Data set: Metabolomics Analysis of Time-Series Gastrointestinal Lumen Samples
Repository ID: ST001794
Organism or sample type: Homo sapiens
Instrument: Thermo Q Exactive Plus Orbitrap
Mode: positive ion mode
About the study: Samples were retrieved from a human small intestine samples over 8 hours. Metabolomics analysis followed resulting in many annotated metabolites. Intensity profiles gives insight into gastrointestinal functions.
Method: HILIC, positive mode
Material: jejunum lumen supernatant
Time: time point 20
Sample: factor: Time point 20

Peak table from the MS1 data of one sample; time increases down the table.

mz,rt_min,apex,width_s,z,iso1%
149.1331,4.89,2.8e5,3,-,-
108.0780,4.89,1.9e6,5,-,-
103.5731,4.89,1.7e6,5,-,-
339.2692,4.89,1.4e6,5,-,-
103.5753,4.89,1.1e6,5,-,-
108.3265,4.89,6.8e5,5,-,-
131.0859,4.89,5.2e5,4,-,-
108.3289,4.89,5.1e5,4,-,-
116.8349,4.89,5.0e5,5,-,-
881.6277,4.89,3.4e5,4,1,35
103.8261,4.89,3.2e5,5,-,-
116.8375,4.89,3.1e5,4,-,-
143.0859,4.89,3.0e5,5,-,-
175.1488,4.89,2.8e5,4,-,-
158.0818,4.89,2.8e5,3,-,-
177.1280,4.89,1.6e5,4,-,-
286.2748,4.90,5.9e5,3,-,-
107.0858,4.90,4.8e5,4,-,-
450.5052,4.90,4.8e5,7,-,-
321.2586,4.90,3.9e5,4,-,-
95.0858,4.90,3.0e5,4,-,-
429.8403,4.90,2.4e5,3,-,-
77.0387,4.91,1.7e6,5,-,-
79.0544,4.91,5.1e5,4,-,-
161.1330,4.91,2.6e5,4,-,-
105.0450,4.91,2.6e5,20,-,-
116.0623,4.91,1.6e5,4,-,-
214.0331,4.92,6.6e5,10,-,-
95.0494,4.92,5.3e5,41,-,-
493.3642,4.93,2.3e5,3,-,-
99.9576,4.93,1.9e5,10,-,-
259.1483,4.94,1.8e5,3,-,-
448.3071,4.95,1.4e6,5,1,32
430.2965,4.95,8.7e5,5,1,33
60.0641,4.95,3.0e5,4,-,-
506.3306,4.95,2.8e5,2,-,-
230.1409,4.95,2.3e5,3,-,-
214.0301,4.96,4.8e5,3,-,-
78.0422,4.96,2.0e5,11,-,-
214.1469,4.97,6.1e5,5,-,-
143.0860,4.98,2.6e5,4,-,-
157.1016,4.98,2.6e5,3,-,-
155.0860,4.98,2.5e5,3,-,-
81.0701,4.98,2.0e5,3,-,-
112.5808,4.98,2.3e6,4,-,-
112.8291,4.98,9.8e5,5,-,-
112.8316,4.98,5.9e5,4,-,-
117.0702,4.98,3.4e5,2,-,-
77.0387,4.99,1.6e6,5,-,-
79.0544,4.99,3.8e5,2,-,-
107.0859,4.99,3.1e5,3,-,-
141.0702,4.99,2.3e5,4,-,-
93.0701,5.00,3.9e5,4,-,-
304.1766,5.00,3.3e5,3,-,-
451.1527,5.00,2.3e5,2,-,-
371.3278,5.01,2.7e5,4,-,-
308.1864,5.01,4.3e5,3,-,-
118.1229,5.02,4.9e5,3,-,-
214.0336,5.03,6.9e5,5,-,-
107.0705,5.04,1.6e5,5,-,-
431.3855,5.05,3.2e5,3,-,-
128.1073,5.06,5.1e5,3,-,-
214.1110,5.06,2.0e5,4,-,-
125.1077,5.06,1.6e5,4,-,-
214.0712,5.07,2.4e5,7,-,-
134.0815,5.07,1.8e5,3,-,-
214.0312,5.07,6.3e5,4,-,-
480.3331,5.07,1.9e5,2,-,-
62.5965,5.07,1.7e5,3,-,-
310.2025,5.07,1.6e5,2,-,-
291.0458,5.08,2.9e5,2,-,-
456.3331,5.08,2.1e5,2,-,-
289.0477,5.09,5.3e5,4,-,-
585.3635,5.09,3.5e5,5,-,-
113.7309,5.09,2.5e5,4,-,-
309.2294,5.09,2.4e5,3,-,-
114.4032,5.09,2.4e5,2,-,-
172.1198,5.10,1.5e6,4,-,-
136.0486,5.10,1.1e6,5,-,-
228.1229,5.10,9.0e5,3,-,-
116.0789,5.10,4.1e5,4,-,-
175.1387,5.11,7.4e5,4,-,-
231.1417,5.11,6.4e5,4,-,-
116.1437,5.11,4.0e5,19,-,-
249.1078,5.11,3.9e5,3,-,-
292.0666,5.11,3.8e5,4,-,-
252.1268,5.11,3.8e5,2,-,-
294.0648,5.11,2.3e5,4,-,-
118.0823,5.11,1.7e6,4,-,-
139.0673,5.11,5.5e5,3,-,-
88.1123,5.12,1.9e6,5,-,-
210.0768,5.12,7.0e5,5,-,-
170.0968,5.12,3.3e5,26,-,-
234.1606,5.12,2.2e5,2,-,-
566.4007,5.13,2.3e6,5,1,26
138.0918,5.13,3.7e5,17,-,-
550.3422,5.13,2.4e5,5,-,-
104.0709,5.14,5.6e5,3,-,-
130.1594,5.14,2.1e5,13,-,-
386.2914,5.14,2.0e5,3,-,-
60.0447,5.14,1.3e6,26,-,-
84.0810,5.14,1.0e6,18,-,-
79.0214,5.14,3.1e5,10,-,-
213.2287,5.15,1.6e5,4,-,-
214.1023,5.16,1.2e6,223,-,-
621.4238,5.16,8.0e5,3,1,37
101.0793,5.16,5.9e5,50,-,-
624.4430,5.16,4.9e5,3,1,39
343.2967,5.16,3.7e5,4,-,-
430.3175,5.16,2.3e5,2,-,-
391.2854,5.16,1.9e5,14,-,-
525.3913,5.17,2.0e6,3,1,31
214.0806,5.17,1.3e6,48,-,-
472.3435,5.17,1.1e6,3,1,23
490.3540,5.17,7.6e5,3,1,33
214.0336,5.17,7.5e5,8,1,12
530.3469,5.17,5.6e5,3,1,30
454.3326,5.17,2.7e5,2,-,-
121.9665,5.17,2.6e5,13,-,-
330.2283,5.17,1.8e5,4,-,-
566.4203,5.17,4.7e5,3,1,31
103.9558,5.17,3.3e5,13,-,-
203.1394,5.17,2.2e5,2,-,-
214.1460,5.19,6.8e5,13,-,-
551.4068,5.19,4.7e5,4,1,43
506.3485,5.19,1.9e5,3,-,-
523.3756,5.19,1.6e5,2,-,-
146.9807,5.20,1.1e6,3,-,-
214.0303,5.20,5.4e5,3,-,-
115.1233,5.20,2.0e5,19,-,-
244.1915,5.20,1.9e5,23,-,-
214.0674,5.20,1.8e5,3,-,-
88.1123,5.21,1.8e6,5,-,-
77.0388,5.21,1.7e6,13,-,-
543.3477,5.21,7.7e5,4,1,41
520.2719,5.21,6.8e5,4,1,32
515.3164,5.21,6.2e5,4,1,37
497.3869,5.21,2.9e5,11,-,-
524.3591,5.21,1.6e5,3,-,-
214.0999,5.21,9.1e5,9,-,-
392.2556,5.21,4.0e5,3,1,20
699.2863,5.21,2.6e5,3,1,35
142.0042,5.21,2.1e5,7,-,-
565.3294,5.21,1.8e5,4,-,-
465.3336,5.22,2.6e5,4,1,32
100.1123,5.23,1.5e6,3,1,6
144.1387,5.23,3.3e5,3,-,-
88.1123,5.24,2.0e6,9,1,6
60.0448,5.24,1.1e6,3,-,-
431.3854,5.24,5.1e5,22,1,27
493.3651,5.24,3.7e5,5,1,47
89.0422,5.24,2.0e5,3,-,-
165.1140,5.24,1.7e5,7,-,-
102.0916,5.25,2.3e5,15,-,-
214.1500,5.25,6.0e5,7,1,13
508.3765,5.26,6.0e5,7,1,28
165.0916,5.26,2.4e5,3,-,-
494.2867,5.26,2.2e5,5,1,40
444.3806,5.26,1.7e5,6,-,-
566.4285,5.26,1.7e5,2,-,-
214.0712,5.27,2.4e5,25,-,-
197.1670,5.27,1.8e5,2,-,-
60.0448,5.28,1.3e6,11,1,6
84.0810,5.28,1.0e6,3,-,-
79.0214,5.28,2.2e5,4,-,-
61.0400,5.30,5.4e5,31,-,-
230.1409,5.30,1.9e5,11,-,-
102.1281,5.31,2.1e6,7,-,-
717.5922,5.31,8.3e5,5,1,50
522.2870,5.32,2.4e5,2,-,-
223.9888,5.32,1.6e5,13,-,-
112.0509,5.32,1.8e5,2,-,-
89.0793,5.32,1.8e5,30,-,-
132.1023,5.33,2.8e5,3,-,-
112.1575,5.34,9.8e5,4,-,-
214.0345,5.34,6.5e5,7,-,-
545.3633,5.34,5.7e5,3,1,41
402.2866,5.34,2.8e5,3,-,-
517.3319,5.34,2.1e5,4,-,-
104.4011,5.34,4.5e5,4,-,-
103.8144,5.34,4.4e5,4,-,-
438.2990,5.34,4.4e5,4,-,-
60.0811,5.34,4.1e5,4,-,-
259.1483,5.34,3.4e5,25,-,-
148.1143,5.34,3.2e5,3,-,-
84.0810,5.35,1.0e6,29,-,-
461.3749,5.35,5.6e5,3,1,23
103.8159,5.35,3.8e5,3,-,-
104.3997,5.35,3.8e5,3,-,-
529.2952,5.35,3.0e5,2,-,-
77.0388,5.37,1.8e6,26,-,-
214.1468,5.38,7.4e5,11,-,-
160.0232,5.38,4.1e5,77,-,-
88.1123,5.38,1.7e6,4,-,-
119.0688,5.38,3.1e5,5,-,-
531.3476,5.39,9.0e5,3,-,-
478.3000,5.39,8.4e5,3,-,-
496.3107,5.39,5.8e5,3,-,-
559.3792,5.39,3.9e5,3,-,-
514.3210,5.40,1.4e6,3,1,27
508.3762,5.40,4.0e5,8,-,-
92.0371,5.40,3.9e5,13,-,-
509.3596,5.40,3.7e5,3,1,39
302.1971,5.40,3.6e5,2,-,-
536.3031,5.40,3.4e5,2,-,-
243.1346,5.40,3.0e5,3,-,-
233.1505,5.40,2.3e5,2,-,-
339.3461,5.40,2.1e5,4,-,-
464.3020,5.40,2.1e5,3,-,-
481.3287,5.40,4.5e5,3,-,-
702.4084,5.40,1.9e5,2,-,-
400.2704,5.40,1.7e5,3,-,-
214.0306,5.41,5.5e5,8,-,-
142.0041,5.41,2.0e5,3,-,-
486.2836,5.41,1.6e5,3,-,-
498.2896,5.41,1.6e5,3,-,-
74.0966,5.42,1.8e6,4,-,-
253.0940,5.42,1.2e6,3,1,12
275.0760,5.42,5.5e5,4,-,-
298.1519,5.42,5.4e5,3,-,-
124.0873,5.42,5.2e5,36,-,-
103.9558,5.42,2.3e5,9,-,-
138.0433,5.42,1.8e5,2,-,-
506.3489,5.43,1.1e6,2,1,35
551.4071,5.43,1.1e6,2,1,29
60.0641,5.43,4.5e5,31,-,-
525.3554,5.43,4.0e5,2,-,-
528.3308,5.43,2.9e5,2,-,-
311.1472,5.43,2.7e5,3,-,-
564.4026,5.43,2.5e5,2,-,-
212.0748,5.43,2.1e5,9,-,-
494.2865,5.43,2.0e5,5,-,-
488.3382,5.43,1.9e5,2,-,-
116.1073,5.43,1.6e5,7,-,-
553.3863,5.43,1.6e5,2,-,-
402.2864,5.44,4.6e5,2,1,28
568.3413,5.44,3.7e5,2,1,39
544.3411,5.44,9.8e5,3,1,35
72.0810,5.44,3.4e5,4,-,-
524.3736,5.45,2.1e5,2,-,-
472.3047,5.46,1.0e6,7,1,32
546.3572,5.46,6.4e5,2,1,30
113.1638,5.47,1.9e6,3,-,-
494.3604,5.47,2.1e5,4,-,-
158.1545,5.47,2.0e5,3,-,-
480.3463,5.47,1.7e5,2,-,-
214.1093,5.48,3.6e5,4,-,-
137.0714,5.48,2.4e5,5,-,-
142.0041,5.48,1.9e5,3,-,-
102.1280,5.48,1.6e6,4,-,-
115.1233,5.48,2.0e5,8,-,-
444.3808,5.48,1.9e5,8,1,17
542.3251,5.48,1.9e5,2,-,-
510.3568,5.49,1.6e6,3,1,25
214.1498,5.49,5.4e5,3,1,15
499.3042,5.50,3.7e5,2,-,-
246.1707,5.50,3.5e5,3,-,-
523.2911,5.50,2.7e5,2,-,-
481.2941,5.50,1.9e5,2,-,-
546.3663,5.51,8.0e5,5,-,-
596.3542,5.52,7.6e5,3,1,17
517.1165,5.52,4.0e5,3,-,-
107.0858,5.52,2.7e5,2,-,-
201.1645,5.52,2.3e5,3,-,-
116.3220,5.52,1.9e5,3,-,-
208.0645,5.52,1.8e5,2,-,-
121.1015,5.52,1.8e5,2,-,-
120.8222,5.52,1.8e5,3,-,-
81.0701,5.52,1.7e5,3,-,-
558.3590,5.53,1.7e6,3,1,28
129.3305,5.53,1.5e6,3,-,-
116.0687,5.53,1.3e6,3,-,-
91.0545,5.53,1.2e6,3,-,-
129.3336,5.53,9.0e5,3,-,-
105.0702,5.53,8.0e5,3,-,-
116.0713,5.53,7.7e5,3,-,-
120.5713,5.53,6.4e5,3,-,-
126.0224,5.53,6.3e5,3,-,-
119.0859,5.53,5.1e5,3,-,-
129.5813,5.53,4.6e5,3,-,-
517.5469,5.53,4.5e5,3,-,-
120.5740,5.53,3.8e5,3,-,-
128.0624,5.53,3.6e5,3,-,-
116.3195,5.53,3.6e5,3,-,-
521.3338,5.53,3.3e5,2,-,-
145.1016,5.53,3.2e5,2,-,-
115.0545,5.53,3.2e5,3,-,-
131.0859,5.53,3.1e5,2,-,-
117.0702,5.53,2.9e5,2,-,-
133.1015,5.53,2.9e5,3,-,-
79.0544,5.53,2.7e5,1,-,-
339.2693,5.53,2.7e5,2,-,-
129.5843,5.53,2.7e5,3,-,-
499.3215,5.53,2.7e5,3,-,-
125.3275,5.53,2.0e5,3,-,-
129.0701,5.53,1.7e5,3,-,-
503.3035,5.54,1.3e6,3,1,21
125.0738,5.54,1.2e6,3,-,-
125.0763,5.54,7.7e5,4,-,-
568.3415,5.54,4.0e5,3,-,-
125.3247,5.54,3.1e5,3,-,-
544.3417,5.55,2.3e6,2,-,-
591.3196,5.55,7.5e5,4,1,50
214.0339,5.55,6.8e5,7,-,-
228.1967,5.55,5.4e5,43,-,-
226.1810,5.55,4.1e5,40,-,-
494.3253,5.55,3.8e5,2,-,-
462.2689,5.55,1.9e5,3,-,-
595.3508,5.56,1.6e6,5,-,-
593.3352,5.56,1.3e6,3,1,36
498.2898,5.56,7.6e5,2,1,28
515.3166,5.56,4.5e5,2,-,-
547.3611,5.56,2.6e5,2,-,-
131.0907,5.56,2.2e5,1,-,-
400.2819,5.56,2.0e5,1,-,-
665.3703,5.56,1.9e5,2,-,-
214.1494,5.56,5.9e5,3,-,-
124.0868,5.56,3.8e5,5,-,-
480.2793,5.56,2.7e5,3,-,-
491.3261,5.56,2.1e5,1,-,-
679.5137,5.57,1.7e5,2,-,-
741.2788,5.57,1.7e5,2,1,58
590.4213,5.57,1.6e5,4,-,-
448.3071,5.58,1.1e6,3,1,26
430.2966,5.58,7.7e5,3,1,25
114.0665,5.58,2.9e5,12,-,-
60.0448,5.59,1.1e6,6,-,-
127.5867,5.59,2.9e5,2,-,-
127.5896,5.59,1.9e5,2,-,-
568.4102,5.59,1.6e5,2,-,-
468.3100,5.59,4.6e5,2,-,-
416.3017,5.59,3.4e5,4,1,32
573.3587,5.60,4.7e5,2,1,35
85.1324,5.60,3.3e5,1,-,-
226.0830,5.60,2.6e5,3,-,-
233.1504,5.60,1.7e5,2,-,-
508.3411,5.60,1.6e5,2,-,-
465.2509,5.61,4.0e5,3,-,-
124.0873,5.61,3.8e5,22,-,-
202.1443,5.61,2.5e5,3,-,-
103.9558,5.61,2.3e5,37,-,-
554.3945,5.62,8.5e5,2,-,-
124.0828,5.62,6.4e5,2,-,-
519.3260,5.62,4.1e5,2,-,-
123.1001,5.62,4.0e5,34,-,-
202.1809,5.62,2.1e5,3,-,-
124.3336,5.62,1.8e5,2,-,-
214.0677,5.62,1.6e5,4,-,-
358.2709,5.63,1.0e6,3,1,17
773.3047,5.63,5.5e5,4,1,59
503.3170,5.63,4.6e5,2,-,-
508.3768,5.63,3.8e5,3,1,32
416.3245,5.63,2.4e5,1,-,-
245.1501,5.63,2.4e5,2,-,-
226.2175,5.63,1.8e5,44,-,-
142.0042,5.64,2.3e5,18,-,-
494.3255,5.64,1.6e6,3,1,26
84.1261,5.64,3.8e5,2,-,-
515.3163,5.64,3.3e5,4,1,28
504.3155,5.65,1.9e6,2,1,32
63.9289,5.65,5.8e5,2,-,-
143.8408,5.65,2.0e5,2,-,-
462.2683,5.65,1.8e5,4,1,24
169.2575,5.66,1.3e6,4,-,-
482.3254,5.66,7.5e5,2,1,21
66.1156,5.66,6.1e5,4,-,-
68.1297,5.66,4.2e5,4,-,-
616.4007,5.66,3.7e5,2,-,-
602.3848,5.66,3.3e5,2,-,-
578.3743,5.66,2.9e5,2,-,-
63.9299,5.66,2.4e5,2,-,-
498.2898,5.66,2.2e5,2,-,-
661.4592,5.66,2.1e5,2,-,-
596.3035,5.66,2.0e5,3,-,-
647.4431,5.66,1.7e5,3,-,-
64.0403,5.66,1.6e5,2,-,-
648.4638,5.67,1.5e6,3,1,39
580.3293,5.67,7.2e5,4,1,29
526.2660,5.67,6.3e5,2,-,-
482.3613,5.67,3.4e5,3,-,-
478.2938,5.67,2.6e5,2,-,-
418.3324,5.67,1.7e5,2,-,-
77.0387,5.68,1.6e6,3,-,-
199.0831,5.68,1.4e6,3,1,9
88.1123,5.68,1.1e6,5,-,-
495.3807,5.68,8.7e5,5,-,-
181.0725,5.68,6.3e5,3,-,-
247.1674,5.68,5.2e5,31,-,-
95.0494,5.68,5.1e5,34,-,-
214.0746,5.68,4.9e5,48,-,-
60.0641,5.68,4.8e5,18,-,-
448.3068,5.68,3.4e5,3,1,28
466.3174,5.68,2.8e5,3,1,44
298.1867,5.68,2.5e5,2,-,-
105.0450,5.68,2.5e5,42,-,-
89.0599,5.68,2.1e5,43,-,-
157.0725,5.68,2.0e5,2,-,-
326.0385,5.68,1.7e5,2,-,-
511.3768,5.68,1.6e5,3,-,-
144.9825,5.69,1.9e6,5,-,-
